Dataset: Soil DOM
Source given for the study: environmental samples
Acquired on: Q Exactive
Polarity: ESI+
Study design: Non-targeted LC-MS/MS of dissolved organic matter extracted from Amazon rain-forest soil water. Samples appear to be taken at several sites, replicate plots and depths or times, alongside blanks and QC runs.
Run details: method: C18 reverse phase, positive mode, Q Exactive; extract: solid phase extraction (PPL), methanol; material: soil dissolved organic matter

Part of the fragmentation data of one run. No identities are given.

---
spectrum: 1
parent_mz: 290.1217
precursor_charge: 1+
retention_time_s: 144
peak_mz: [99.044, 109.064, 111.044, 121.064, 126.054, 135.080, 138.054, 139.075, 149.059, 153.053, 163.075, 165.054, 165.090, 167.070, 177.054, 181.048, 181.085, 191.069, 191.106, 195.064, 209.080, 213.075, 219.064, 219.101, 223.060, 227.090, 237.075, 237.110, 241.068, 255.049, 255.085, 255.121, 272.055, 272.091, 273.095, 273.130]
I: [105, 100, 124, 159, 92, 106, 303, 128, 147, 148, 212, 97, 117, 307, 156, 95, 223, 180, 116, 292, 487, 256, 107, 117, 141, 382, 419, 258, 158, 92, 999, 202, 131, 121, 566, 91]

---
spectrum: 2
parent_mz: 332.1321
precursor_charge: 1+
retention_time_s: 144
peak_mz: [135.080, 149.058, 161.059, 163.075, 165.054, 167.069, 177.054, 177.090, 191.033, 191.069, 205.049, 205.085, 209.043, 209.080, 219.064, 223.060, 223.095, 233.079, 237.038, 237.075, 251.054, 251.090, 261.074, 261.111, 269.064, 269.100, 279.048, 279.085, 279.121, 283.079, 297.059, 297.095, 297.131, 314.068, 315.068, 315.105]
I: [130, 179, 132, 216, 143, 129, 186, 135, 121, 334, 159, 228, 165, 275, 215, 142, 186, 298, 160, 313, 198, 539, 206, 136, 178, 319, 144, 545, 370, 127, 355, 999, 291, 127, 227, 438]

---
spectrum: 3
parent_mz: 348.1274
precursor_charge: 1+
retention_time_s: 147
peak_mz: [111.043, 151.038, 161.059, 163.075, 165.054, 167.070, 179.069, 181.048, 181.085, 189.053, 189.090, 191.069, 193.049, 207.064, 211.059, 217.049, 221.079, 225.075, 235.059, 239.091, 249.074, 253.069, 267.049, 267.085, 277.069, 277.106, 281.064, 285.095, 295.079, 295.115, 299.074, 313.053, 313.090, 313.126, 330.101, 331.100]
I: [150, 165, 151, 160, 229, 196, 252, 152, 162, 194, 165, 160, 158, 355, 151, 155, 294, 208, 334, 162, 291, 394, 213, 454, 192, 211, 385, 281, 778, 374, 284, 294, 999, 317, 159, 253]

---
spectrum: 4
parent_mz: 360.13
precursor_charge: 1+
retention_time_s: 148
peak_mz: [99.044, 137.059, 163.075, 175.075, 177.054, 179.069, 191.069, 205.085, 207.064, 209.080, 219.065, 233.079, 237.074, 247.059, 251.053, 251.090, 261.074, 261.111, 265.069, 279.049, 279.085, 279.121, 289.069, 289.104, 293.064, 297.059, 297.096, 307.043, 307.079, 307.116, 311.074, 325.052, 325.090, 325.127, 343.101, 343.138]
I: [97, 111, 118, 171, 104, 119, 145, 123, 120, 107, 338, 243, 101, 223, 115, 137, 241, 156, 319, 130, 524, 169, 181, 155, 177, 118, 409, 132, 539, 338, 221, 142, 999, 353, 382, 118]

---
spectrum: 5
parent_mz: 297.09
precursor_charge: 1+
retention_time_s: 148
peak_mz: [103.039, 105.069, 121.064, 137.059, 147.080, 149.059, 159.080, 161.059, 163.074, 173.059, 173.095, 175.074, 177.054, 177.090, 187.075, 191.069, 201.054, 205.049, 205.085, 219.028, 219.063, 232.927, 233.079, 233.117, 251.054, 251.087, 252.086, 261.076, 261.115, 265.079, 265.118, 279.048, 279.089, 279.129, 280.081, 297.093]
I: [220, 145, 153, 144, 199, 218, 143, 148, 252, 186, 180, 156, 221, 160, 154, 273, 154, 270, 332, 165, 467, 207, 317, 151, 175, 240, 214, 176, 174, 203, 148, 154, 438, 349, 201, 999]

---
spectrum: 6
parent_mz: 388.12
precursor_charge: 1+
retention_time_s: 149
peak_mz: [130.158, 165.054, 203.069, 205.085, 219.064, 229.047, 233.044, 247.058, 249.073, 261.073, 261.110, 265.068, 275.054, 275.088, 279.085, 289.069, 289.105, 293.064, 303.048, 307.079, 307.115, 311.074, 317.064, 317.100, 321.059, 325.089, 325.126, 335.074, 335.108, 339.069, 353.048, 353.085, 353.123, 371.056, 371.092, 371.135]
I: [515, 129, 270, 123, 262, 197, 169, 322, 125, 305, 220, 119, 255, 119, 346, 383, 284, 417, 121, 656, 327, 207, 250, 249, 273, 456, 185, 623, 704, 309, 136, 999, 750, 166, 386, 192]

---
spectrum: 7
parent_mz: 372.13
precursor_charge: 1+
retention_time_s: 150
peak_mz: [130.158, 159.079, 201.090, 203.069, 203.106, 213.090, 217.049, 219.065, 221.080, 231.064, 231.101, 245.080, 259.059, 259.096, 263.091, 273.074, 273.110, 277.071, 291.049, 291.084, 291.121, 301.105, 305.027, 305.063, 309.059, 309.096, 319.042, 319.079, 319.116, 323.076, 337.053, 337.090, 337.127, 355.063, 355.101, 355.138]
I: [488, 98, 189, 193, 96, 176, 170, 89, 154, 180, 235, 105, 242, 153, 176, 267, 238, 224, 194, 442, 217, 102, 90, 104, 158, 302, 171, 536, 517, 156, 166, 999, 370, 159, 516, 198]

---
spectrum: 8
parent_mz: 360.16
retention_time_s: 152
peak_mz: [163.075, 175.074, 177.054, 179.070, 191.069, 193.085, 205.048, 205.085, 217.086, 219.065, 233.079, 237.075, 247.059, 247.095, 251.089, 261.075, 261.111, 265.069, 265.106, 279.050, 279.085, 279.121, 283.081, 289.070, 289.106, 293.064, 297.095, 307.042, 307.079, 307.116, 311.075, 325.053, 325.090, 325.126, 343.101, 343.138]
I: [130, 203, 134, 128, 193, 165, 118, 135, 145, 246, 223, 192, 180, 127, 163, 247, 175, 339, 140, 115, 483, 174, 124, 126, 158, 239, 291, 117, 524, 402, 196, 171, 999, 386, 364, 112]

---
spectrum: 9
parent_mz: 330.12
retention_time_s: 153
peak_mz: [161.059, 163.075, 165.054, 175.075, 177.054, 177.090, 179.070, 189.054, 189.089, 191.069, 193.049, 193.085, 203.070, 203.105, 205.085, 207.064, 217.048, 217.085, 221.079, 231.064, 231.100, 235.059, 235.095, 249.074, 249.111, 253.069, 259.095, 267.086, 267.121, 277.069, 277.105, 281.064, 295.080, 295.116, 313.090, 313.126]
I: [222, 218, 150, 184, 181, 168, 148, 247, 218, 138, 143, 180, 166, 145, 222, 320, 179, 196, 250, 232, 270, 272, 226, 484, 308, 178, 208, 466, 162, 408, 451, 163, 999, 820, 727, 328]

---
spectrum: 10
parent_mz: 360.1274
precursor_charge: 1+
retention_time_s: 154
peak_mz: [88.075, 149.059, 163.075, 175.074, 189.090, 191.069, 201.053, 201.091, 205.049, 205.085, 219.064, 219.101, 233.044, 233.079, 235.096, 237.075, 247.059, 247.096, 251.090, 261.075, 261.110, 265.069, 279.050, 279.085, 279.120, 283.079, 289.106, 293.063, 297.095, 307.079, 307.116, 311.073, 325.053, 325.090, 325.127, 343.100]
I: [133, 129, 125, 136, 139, 195, 124, 118, 135, 205, 253, 152, 122, 226, 143, 187, 205, 135, 195, 283, 177, 419, 121, 495, 173, 127, 164, 199, 397, 713, 385, 210, 203, 999, 398, 371]

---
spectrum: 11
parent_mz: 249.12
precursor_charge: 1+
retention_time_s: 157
peak_mz: [133.064, 161.059, 161.095, 175.074, 188.092, 189.065, 203.067, 203.118, 216.088, 217.062, 217.096, 231.028, 231.075, 231.112, 249.122]
I: [18, 25, 28, 19, 38, 22, 18, 64, 33, 45, 30, 30, 61, 571, 999]

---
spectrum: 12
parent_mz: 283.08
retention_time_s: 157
peak_mz: [89.059, 95.049, 119.085, 121.064, 133.085, 135.043, 135.080, 147.080, 149.059, 149.095, 159.080, 161.059, 163.075, 173.095, 175.075, 177.053, 177.090, 177.112, 179.069, 191.069, 195.064, 205.048, 205.083, 219.064, 219.099, 223.058, 237.073, 237.112, 247.059, 247.094, 251.051, 251.100, 265.069, 265.109, 266.102, 283.077]
I: [999, 76, 72, 81, 465, 76, 86, 73, 116, 79, 93, 104, 111, 79, 71, 209, 120, 81, 70, 135, 77, 155, 144, 160, 124, 140, 148, 84, 75, 111, 97, 82, 175, 123, 77, 306]

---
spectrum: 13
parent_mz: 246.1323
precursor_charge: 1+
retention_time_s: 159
peak_mz: [84.044, 88.051, 88.075, 95.049, 96.080, 97.064, 98.060, 99.043, 103.075, 111.080, 112.076, 114.054, 126.054, 126.091, 127.075, 130.086, 140.070, 154.085, 155.069, 156.065, 164.070, 165.090, 168.101, 172.096, 182.080, 183.100, 186.112, 193.085, 204.122, 211.060, 211.095, 214.106, 228.065, 229.070, 229.105, 246.129]
I: [158, 148, 188, 139, 125, 143, 285, 116, 140, 252, 134, 436, 120, 223, 259, 137, 329, 146, 203, 186, 262, 222, 155, 293, 126, 120, 145, 171, 178, 210, 342, 233, 169, 200, 178, 999]

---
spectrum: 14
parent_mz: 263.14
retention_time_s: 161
peak_mz: [99.044, 147.080, 175.074, 189.053, 201.103, 202.109, 203.081, 217.049, 217.097, 217.133, 219.148, 227.117, 230.103, 231.076, 231.112, 235.106, 245.048, 245.090, 245.127, 263.138]
I: [19, 18, 16, 14, 14, 62, 18, 15, 25, 111, 25, 16, 17, 27, 27, 18, 20, 117, 493, 999]

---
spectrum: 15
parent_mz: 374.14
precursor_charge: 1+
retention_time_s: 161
peak_mz: [130.158, 205.049, 205.085, 219.064, 229.085, 231.100, 233.044, 233.080, 247.095, 251.091, 261.038, 261.074, 265.069, 265.106, 275.054, 275.090, 275.125, 279.049, 279.085, 289.068, 293.064, 293.100, 293.136, 303.084, 303.121, 311.073, 311.111, 321.058, 321.095, 321.132, 325.053, 339.069, 339.106, 339.142, 357.078, 357.116]
I: [287, 199, 231, 187, 170, 151, 186, 254, 186, 191, 180, 281, 206, 174, 179, 423, 169, 231, 323, 165, 263, 479, 164, 254, 183, 287, 306, 274, 600, 198, 240, 533, 999, 211, 184, 394]

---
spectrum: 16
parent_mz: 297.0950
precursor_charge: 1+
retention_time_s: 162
peak_mz: [89.059, 103.038, 109.064, 121.064, 133.064, 135.080, 137.059, 147.080, 149.059, 159.080, 163.075, 173.059, 173.095, 175.074, 177.053, 177.089, 187.075, 189.090, 191.069, 191.106, 205.048, 205.083, 215.069, 215.106, 219.062, 219.097, 232.927, 233.079, 233.116, 237.075, 251.089, 261.073, 261.113, 279.086, 279.131, 297.093]
I: [136, 166, 148, 195, 141, 143, 163, 184, 155, 159, 217, 146, 135, 168, 190, 211, 169, 147, 364, 143, 176, 190, 168, 175, 359, 204, 134, 378, 170, 168, 325, 203, 167, 444, 307, 999]

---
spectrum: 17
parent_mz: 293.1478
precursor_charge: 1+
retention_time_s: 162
peak_mz: [147.091, 159.080, 187.074, 201.052, 205.048, 205.085, 215.034, 216.065, 219.149, 229.048, 229.133, 231.112, 231.148, 233.094, 247.059, 247.103, 247.143, 248.091, 249.159, 257.043, 257.086, 257.126, 261.086, 261.122, 275.019, 275.059, 275.101, 275.137, 293.148]
I: [51, 11, 19, 13, 19, 19, 17, 11, 22, 18, 22, 26, 31, 53, 24, 21, 112, 20, 21, 20, 19, 23, 28, 28, 17, 34, 81, 536, 999]

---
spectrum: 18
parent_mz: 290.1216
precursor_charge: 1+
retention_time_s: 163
peak_mz: [93.069, 99.044, 109.064, 121.064, 123.080, 125.059, 137.059, 139.074, 149.059, 151.075, 153.054, 163.075, 165.090, 167.069, 177.053, 177.090, 181.085, 191.069, 191.106, 195.065, 195.100, 209.080, 209.116, 213.075, 219.100, 223.059, 227.091, 230.080, 237.075, 237.110, 241.069, 255.085, 255.121, 272.054, 273.095, 273.130]
I: [90, 99, 132, 115, 96, 103, 100, 122, 182, 113, 136, 157, 101, 351, 203, 150, 232, 158, 171, 252, 112, 524, 90, 323, 162, 161, 530, 88, 383, 279, 176, 999, 333, 123, 424, 130]

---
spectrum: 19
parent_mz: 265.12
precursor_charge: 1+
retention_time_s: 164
peak_mz: [120.080, 131.085, 145.064, 159.080, 161.059, 163.075, 173.095, 174.114, 177.053, 177.089, 187.074, 191.069, 201.087, 201.103, 203.117, 205.049, 205.085, 205.100, 219.064, 219.100, 219.113, 219.148, 220.096, 221.128, 229.047, 229.097, 229.133, 233.091, 247.022, 247.066, 247.106, 247.143, 248.090, 265.117]
I: [23, 31, 26, 39, 22, 20, 30, 19, 32, 41, 27, 29, 15, 25, 23, 30, 42, 17, 32, 25, 28, 29, 33, 22, 19, 396, 26, 71, 22, 34, 678, 216, 28, 999]

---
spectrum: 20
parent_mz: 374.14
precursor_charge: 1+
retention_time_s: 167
peak_mz: [130.158, 189.054, 191.069, 201.090, 203.069, 205.085, 215.070, 219.064, 231.100, 233.080, 247.058, 247.096, 261.075, 265.069, 265.106, 275.090, 277.104, 279.052, 279.084, 293.064, 293.100, 297.095, 303.085, 307.042, 307.080, 311.074, 311.111, 321.058, 321.095, 321.131, 325.053, 339.069, 339.106, 339.142, 357.079, 357.117]
I: [274, 148, 202, 146, 175, 191, 168, 177, 143, 212, 178, 238, 214, 218, 266, 350, 145, 258, 301, 211, 410, 142, 176, 165, 166, 184, 378, 203, 727, 308, 177, 452, 999, 257, 200, 409]

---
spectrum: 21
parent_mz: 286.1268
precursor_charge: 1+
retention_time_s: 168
peak_mz: [105.069, 109.064, 121.064, 135.080, 147.079, 149.059, 161.095, 163.074, 177.090, 180.064, 187.074, 191.069, 194.081, 205.085, 208.060, 208.096, 209.079, 212.091, 223.059, 223.095, 226.070, 233.080, 233.116, 236.055, 236.091, 237.075, 251.054, 251.090, 251.127, 254.066, 254.100, 268.086, 268.119, 269.065, 269.101, 269.136]
I: [147, 104, 122, 117, 105, 109, 108, 251, 207, 105, 128, 299, 156, 363, 151, 108, 160, 107, 170, 357, 101, 245, 202, 103, 145, 115, 142, 999, 243, 132, 167, 129, 147, 214, 848, 102]

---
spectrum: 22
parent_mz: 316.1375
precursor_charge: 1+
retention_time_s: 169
peak_mz: [86.096, 87.044, 147.080, 149.059, 161.095, 163.075, 165.090, 175.075, 177.054, 179.069, 189.090, 191.106, 193.048, 193.085, 203.069, 207.063, 207.100, 217.085, 221.044, 221.079, 235.060, 235.095, 239.054, 239.090, 245.080, 245.116, 253.069, 253.106, 263.054, 263.090, 263.126, 281.065, 281.100, 281.136, 299.074, 299.111]
I: [147, 236, 128, 150, 125, 133, 111, 169, 135, 115, 151, 113, 110, 227, 171, 145, 208, 245, 141, 250, 145, 475, 114, 187, 133, 114, 153, 329, 131, 528, 249, 334, 999, 220, 332, 648]

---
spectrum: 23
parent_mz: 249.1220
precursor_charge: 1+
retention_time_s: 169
peak_mz: [161.059, 161.095, 175.074, 188.093, 189.054, 189.090, 203.067, 203.119, 216.088, 217.096, 231.029, 231.065, 231.112, 249.122]
I: [29, 30, 39, 42, 27, 26, 51, 82, 74, 20, 21, 21, 999, 856]

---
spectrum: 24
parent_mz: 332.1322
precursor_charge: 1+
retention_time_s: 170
peak_mz: [135.080, 149.059, 163.074, 167.070, 173.095, 175.075, 177.054, 177.090, 181.085, 191.069, 191.106, 195.064, 205.085, 209.080, 219.065, 219.100, 223.096, 233.080, 233.116, 237.075, 251.090, 251.127, 255.085, 261.075, 261.111, 265.070, 269.065, 269.100, 279.085, 279.121, 283.080, 297.059, 297.095, 297.131, 315.069, 315.105]
I: [123, 120, 196, 164, 126, 125, 136, 146, 134, 258, 125, 141, 223, 208, 307, 127, 166, 271, 156, 281, 503, 119, 172, 124, 127, 193, 113, 361, 564, 368, 215, 198, 999, 345, 116, 435]

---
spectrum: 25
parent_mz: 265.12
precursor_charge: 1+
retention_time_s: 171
peak_mz: [91.054, 120.080, 131.085, 135.080, 145.064, 149.059, 149.096, 159.080, 161.059, 173.058, 173.095, 175.074, 177.054, 177.089, 187.074, 191.069, 191.105, 201.053, 201.089, 205.046, 205.085, 219.062, 219.100, 219.114, 219.149, 220.096, 229.049, 229.097, 229.132, 233.092, 247.022, 247.063, 247.106, 247.143, 248.091, 265.117]
I: [23, 33, 26, 26, 26, 25, 25, 59, 25, 28, 32, 28, 36, 45, 23, 30, 32, 26, 23, 54, 55, 61, 36, 35, 75, 25, 26, 399, 57, 106, 31, 34, 634, 290, 29, 999]

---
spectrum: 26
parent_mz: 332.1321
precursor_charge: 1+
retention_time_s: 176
peak_mz: [99.043, 149.059, 163.075, 167.069, 177.054, 177.089, 181.085, 191.069, 191.105, 193.084, 195.064, 205.047, 205.086, 207.100, 209.080, 219.064, 219.101, 223.095, 233.080, 233.116, 237.075, 237.111, 251.090, 255.085, 261.075, 261.110, 265.070, 269.100, 279.085, 279.121, 283.080, 297.059, 297.095, 297.131, 315.068, 315.105]
I: [130, 150, 149, 160, 161, 139, 124, 255, 128, 129, 154, 142, 317, 135, 166, 254, 122, 209, 267, 164, 326, 120, 489, 175, 148, 187, 233, 411, 497, 391, 190, 144, 999, 360, 129, 371]

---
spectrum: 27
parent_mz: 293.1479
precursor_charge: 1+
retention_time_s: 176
peak_mz: [83.049, 147.080, 147.091, 159.080, 187.074, 203.154, 205.084, 215.082, 216.065, 216.124, 229.048, 229.084, 229.134, 231.111, 231.148, 233.044, 233.080, 233.094, 247.096, 247.144, 248.090, 249.159, 257.041, 261.084, 261.121, 275.057, 275.100, 275.137, 293.148]
I: [17, 11, 57, 30, 27, 30, 21, 14, 16, 19, 17, 19, 61, 21, 165, 27, 20, 12, 23, 48, 16, 47, 30, 38, 42, 49, 69, 516, 999]

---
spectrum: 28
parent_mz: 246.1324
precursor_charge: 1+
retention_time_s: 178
peak_mz: [84.044, 88.052, 88.075, 94.065, 95.049, 96.080, 97.064, 98.060, 99.044, 103.075, 109.064, 111.080, 112.075, 114.054, 126.091, 127.075, 128.106, 130.086, 140.070, 154.086, 155.069, 156.065, 164.070, 165.090, 168.101, 172.096, 182.080, 186.112, 193.085, 204.122, 211.096, 214.107, 228.064, 228.101, 229.106, 246.130]
I: [91, 129, 259, 101, 174, 144, 149, 290, 100, 165, 94, 282, 97, 480, 309, 266, 104, 193, 316, 403, 229, 253, 304, 156, 116, 321, 139, 128, 130, 191, 224, 268, 101, 96, 134, 999]

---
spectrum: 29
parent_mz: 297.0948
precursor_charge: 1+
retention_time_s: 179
peak_mz: [87.044, 89.059, 99.044, 103.038, 121.064, 137.059, 147.080, 149.059, 161.059, 163.075, 173.059, 173.095, 175.074, 177.053, 177.090, 187.076, 191.069, 191.105, 201.053, 201.090, 205.048, 205.084, 215.105, 219.030, 219.064, 219.098, 233.079, 233.116, 237.072, 247.057, 251.088, 261.076, 261.108, 279.085, 279.122, 297.092]
I: [273, 592, 193, 883, 164, 186, 174, 261, 186, 336, 178, 200, 222, 217, 258, 257, 394, 237, 180, 177, 208, 370, 170, 202, 529, 227, 391, 191, 293, 228, 288, 171, 225, 487, 298, 999]

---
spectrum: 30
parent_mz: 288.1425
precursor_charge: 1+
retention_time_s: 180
peak_mz: [99.044, 123.080, 137.059, 147.080, 151.074, 161.059, 161.095, 163.075, 165.054, 165.090, 167.069, 175.074, 179.069, 179.105, 189.090, 193.049, 193.085, 207.065, 207.100, 211.059, 211.095, 217.085, 217.121, 221.044, 225.076, 225.110, 235.060, 235.096, 235.132, 239.053, 253.069, 253.106, 270.074, 270.133, 271.080, 271.116]
I: [124, 133, 181, 169, 173, 132, 147, 120, 255, 259, 142, 181, 194, 148, 262, 177, 372, 229, 523, 185, 138, 188, 121, 116, 291, 217, 168, 585, 122, 118, 522, 999, 166, 121, 501, 676]

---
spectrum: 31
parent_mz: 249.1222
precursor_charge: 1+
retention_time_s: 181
peak_mz: [105.069, 133.064, 137.060, 143.085, 147.080, 157.100, 161.059, 161.095, 175.073, 175.111, 188.093, 189.054, 189.087, 203.069, 203.120, 204.101, 214.079, 216.089, 217.096, 231.028, 231.065, 231.073, 231.112, 232.092, 249.122]
I: [34, 22, 22, 25, 32, 22, 39, 45, 48, 21, 33, 33, 47, 43, 85, 24, 24, 78, 22, 28, 39, 35, 999, 23, 834]

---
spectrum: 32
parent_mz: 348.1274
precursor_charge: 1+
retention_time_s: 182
peak_mz: [99.043, 109.064, 130.158, 137.059, 149.059, 153.054, 165.053, 167.070, 179.069, 183.065, 189.090, 193.048, 197.080, 207.064, 207.100, 221.080, 225.074, 235.059, 235.096, 239.091, 249.075, 249.111, 253.069, 263.053, 267.085, 267.121, 271.079, 277.105, 281.064, 285.095, 295.079, 295.115, 299.074, 313.089, 313.126, 331.098]
I: [234, 211, 232, 199, 210, 299, 290, 218, 278, 193, 225, 324, 183, 393, 223, 224, 343, 482, 224, 200, 304, 247, 589, 277, 528, 259, 243, 369, 444, 416, 705, 580, 360, 999, 526, 251]

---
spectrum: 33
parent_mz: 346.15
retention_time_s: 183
peak_mz: [99.044, 163.074, 165.054, 177.054, 177.090, 179.069, 191.069, 205.049, 205.085, 209.080, 219.064, 219.101, 223.059, 223.095, 233.043, 233.080, 237.074, 247.095, 247.131, 251.054, 251.091, 265.070, 265.105, 275.090, 279.048, 283.083, 283.116, 293.064, 293.100, 293.137, 297.095, 311.074, 311.110, 311.148, 329.084, 329.121]
I: [171, 170, 163, 186, 255, 187, 188, 202, 314, 158, 175, 217, 218, 184, 187, 270, 187, 381, 156, 222, 310, 245, 588, 266, 200, 286, 275, 253, 619, 191, 170, 393, 999, 184, 230, 334]

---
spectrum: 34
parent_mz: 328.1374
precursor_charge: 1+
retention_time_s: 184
peak_mz: [87.044, 89.059, 99.044, 103.038, 103.075, 147.065, 159.080, 163.096, 173.095, 177.090, 191.090, 191.106, 201.090, 203.106, 205.085, 215.069, 219.101, 229.122, 233.080, 235.117, 247.095, 250.073, 251.091, 265.105, 265.129, 275.090, 275.126, 279.087, 282.099, 293.064, 293.100, 293.137, 310.097, 310.128, 311.074, 311.111]
I: [138, 85, 46, 999, 175, 64, 44, 75, 45, 55, 70, 44, 64, 49, 97, 56, 69, 53, 94, 76, 159, 44, 56, 107, 181, 148, 51, 46, 45, 102, 350, 85, 52, 51, 106, 218]

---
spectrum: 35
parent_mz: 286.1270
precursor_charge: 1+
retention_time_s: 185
peak_mz: [99.044, 109.064, 116.070, 133.101, 135.080, 137.059, 147.080, 149.059, 151.075, 163.075, 163.112, 177.090, 181.085, 191.069, 191.106, 205.085, 205.122, 207.101, 208.096, 209.080, 219.064, 223.095, 233.080, 233.116, 236.091, 237.075, 250.107, 251.090, 251.127, 254.065, 254.100, 268.119, 268.155, 269.065, 269.101, 269.137]
I: [97, 127, 202, 113, 119, 100, 103, 127, 105, 291, 105, 248, 115, 318, 130, 353, 112, 98, 183, 239, 121, 404, 452, 217, 130, 101, 118, 999, 236, 95, 198, 132, 107, 116, 940, 167]

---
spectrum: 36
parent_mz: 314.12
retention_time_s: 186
peak_mz: [89.059, 147.080, 159.080, 161.059, 161.095, 163.075, 173.095, 175.075, 177.054, 177.090, 187.110, 189.090, 191.069, 191.106, 205.086, 215.106, 219.064, 219.100, 233.080, 233.116, 236.090, 237.074, 243.101, 251.090, 261.075, 261.111, 264.084, 265.069, 279.050, 279.085, 279.121, 282.096, 296.112, 296.151, 297.095, 297.131]
I: [138, 160, 160, 126, 128, 215, 218, 208, 128, 142, 150, 140, 289, 197, 270, 200, 316, 216, 396, 287, 210, 197, 138, 491, 326, 505, 227, 191, 133, 999, 723, 301, 285, 131, 941, 508]

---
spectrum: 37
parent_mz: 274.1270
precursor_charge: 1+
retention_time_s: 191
peak_mz: [99.044, 105.070, 107.085, 109.064, 119.085, 123.080, 125.059, 126.054, 137.059, 147.080, 149.095, 151.075, 153.090, 161.059, 165.090, 175.075, 177.090, 179.069, 179.105, 183.101, 193.085, 193.121, 195.101, 197.080, 203.069, 203.106, 207.064, 211.096, 221.080, 221.116, 225.075, 239.090, 239.127, 242.101, 257.101, 257.137]
I: [121, 111, 129, 164, 118, 170, 95, 129, 100, 104, 127, 311, 115, 136, 253, 124, 115, 357, 149, 95, 432, 111, 102, 289, 99, 100, 129, 500, 425, 244, 115, 999, 303, 94, 837, 99]

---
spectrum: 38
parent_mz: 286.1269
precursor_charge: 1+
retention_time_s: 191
peak_mz: [105.070, 119.085, 123.080, 135.079, 145.100, 147.080, 149.059, 149.095, 163.075, 165.090, 177.054, 177.090, 181.085, 187.111, 191.069, 191.106, 194.081, 205.085, 205.121, 207.101, 208.095, 209.079, 219.064, 223.096, 226.106, 233.080, 233.116, 236.091, 250.109, 251.090, 251.127, 254.065, 254.101, 268.119, 269.100, 269.137]
I: [115, 138, 117, 145, 114, 122, 127, 117, 347, 117, 106, 265, 162, 118, 343, 131, 112, 420, 139, 147, 142, 248, 136, 421, 111, 322, 300, 174, 106, 922, 356, 123, 265, 204, 999, 167]

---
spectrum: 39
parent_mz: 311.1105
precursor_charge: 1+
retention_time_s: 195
peak_mz: [95.049, 137.059, 145.064, 159.080, 161.059, 161.096, 163.075, 173.059, 173.095, 175.075, 177.089, 187.074, 191.068, 201.090, 205.048, 205.084, 215.069, 215.106, 219.063, 219.097, 222.149, 229.086, 233.043, 233.077, 247.094, 247.133, 251.054, 251.088, 265.103, 275.091, 275.127, 279.095, 293.063, 293.102, 293.144, 311.109]
I: [171, 165, 162, 191, 207, 163, 232, 163, 243, 208, 224, 234, 263, 236, 249, 391, 204, 172, 193, 181, 240, 210, 209, 275, 325, 161, 202, 213, 261, 294, 158, 295, 343, 428, 208, 999]

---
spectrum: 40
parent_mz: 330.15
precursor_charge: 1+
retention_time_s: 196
peak_mz: [135.079, 147.080, 151.075, 161.059, 163.075, 175.075, 179.070, 189.054, 189.091, 191.069, 203.069, 203.105, 205.085, 207.064, 207.101, 217.050, 217.085, 221.080, 231.100, 235.059, 235.096, 249.075, 249.111, 253.070, 253.105, 259.095, 263.053, 267.085, 267.121, 277.069, 277.105, 281.064, 295.080, 295.116, 313.090, 313.126]
I: [136, 122, 123, 134, 148, 192, 140, 197, 208, 140, 156, 171, 135, 212, 182, 132, 220, 216, 279, 290, 271, 309, 455, 139, 129, 178, 131, 347, 265, 215, 563, 158, 661, 999, 400, 481]
